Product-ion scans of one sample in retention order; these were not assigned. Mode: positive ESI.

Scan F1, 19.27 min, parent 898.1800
761.024	5
773.035	4
774.142	4
775.016	23
789.199	6
790.119	8
790.997	33
848.360	4
849.029	17
863.119	41
865.090	4
879.509	12
880.934	100
881.704	6

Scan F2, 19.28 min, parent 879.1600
684.967	12
743.176	11
749.496	12
758.820	14
772.965	81
781.816	11
788.469	14
789.098	16
790.730	20
794.103	15
805.584	10
819.025	18
820.729	10
847.840	9
859.248	10
860.848	74
861.652	100
862.649	17

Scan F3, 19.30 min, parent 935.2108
283.349	28
666.653	35
731.464	47
773.111	36
799.492	54
805.527	38
849.735	100
850.525	93
851.484	25
874.629	71
875.673	57
890.570	27
902.606	29
905.461	29
916.819	72
917.605	85
918.685	40
928.854	43

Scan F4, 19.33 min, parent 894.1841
757.016	4
771.018	42
785.769	5
786.985	69
845.108	14
859.195	20
861.123	4
875.254	3
876.453	29
877.118	100

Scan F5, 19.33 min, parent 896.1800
772.037	8
773.028	33
788.044	12
788.953	54
846.954	9
860.836	11
863.049	3
877.872	26
878.940	100

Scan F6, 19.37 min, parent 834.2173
149.045	6
207.032	6
223.063	28
225.042	16
266.999	17
281.051	42
285.009	29
299.061	29
341.017	27
355.069	100
359.028	17
371.100	4
429.088	8

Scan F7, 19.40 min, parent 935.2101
633.527	19
729.470	20
751.679	24
801.013	29
817.315	19
849.104	23
850.129	20
851.309	49
852.161	100
852.872	29
874.560	25
876.863	17
893.923	23
895.522	17
901.138	26
918.739	64
919.438	40
920.112	36

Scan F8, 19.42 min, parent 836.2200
223.063	35
225.043	22
267.000	12
281.051	50
282.051	15
283.049	17
285.009	27
286.012	11
287.007	12
299.061	26
301.059	10
341.017	19
342.017	11
343.016	15
355.069	100
356.070	39
357.067	62
359.028	11

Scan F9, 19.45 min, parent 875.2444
587.550	29
627.808	19
688.878	24
705.480	24
715.350	26
745.582	17
787.137	25
790.243	80
812.117	18
813.055	26
814.750	21
815.733	100
816.743	35
817.595	19
839.067	24
856.800	76
857.611	100
858.434	25

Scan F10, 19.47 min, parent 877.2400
318.066	12
631.390	12
731.665	13
741.137	21
747.308	19
787.556	16
789.473	15
791.713	23
792.536	20
815.706	11
816.658	21
817.611	14
818.964	15
819.969	15
848.089	12
858.778	67
859.617	100
860.529	52

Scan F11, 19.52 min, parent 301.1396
111.069	4
127.114	3
137.008	7
147.118	3
171.077	5
177.080	4
197.034	9
203.099	3
211.105	4
212.270	3
240.291	100
241.152	17
245.151	23
255.205	5
266.322	4
273.234	5
283.228	23
284.146	8

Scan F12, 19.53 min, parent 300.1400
94.857	14
97.089	6
121.074	10
148.019	21
167.802	8
176.174	7
177.011	5
184.101	10
201.087	7
237.139	22
238.093	6
240.005	6
254.023	8
258.315	15
260.119	8
264.953	9
282.147	100
283.162	82

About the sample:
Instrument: LTQ Velos ETD
Study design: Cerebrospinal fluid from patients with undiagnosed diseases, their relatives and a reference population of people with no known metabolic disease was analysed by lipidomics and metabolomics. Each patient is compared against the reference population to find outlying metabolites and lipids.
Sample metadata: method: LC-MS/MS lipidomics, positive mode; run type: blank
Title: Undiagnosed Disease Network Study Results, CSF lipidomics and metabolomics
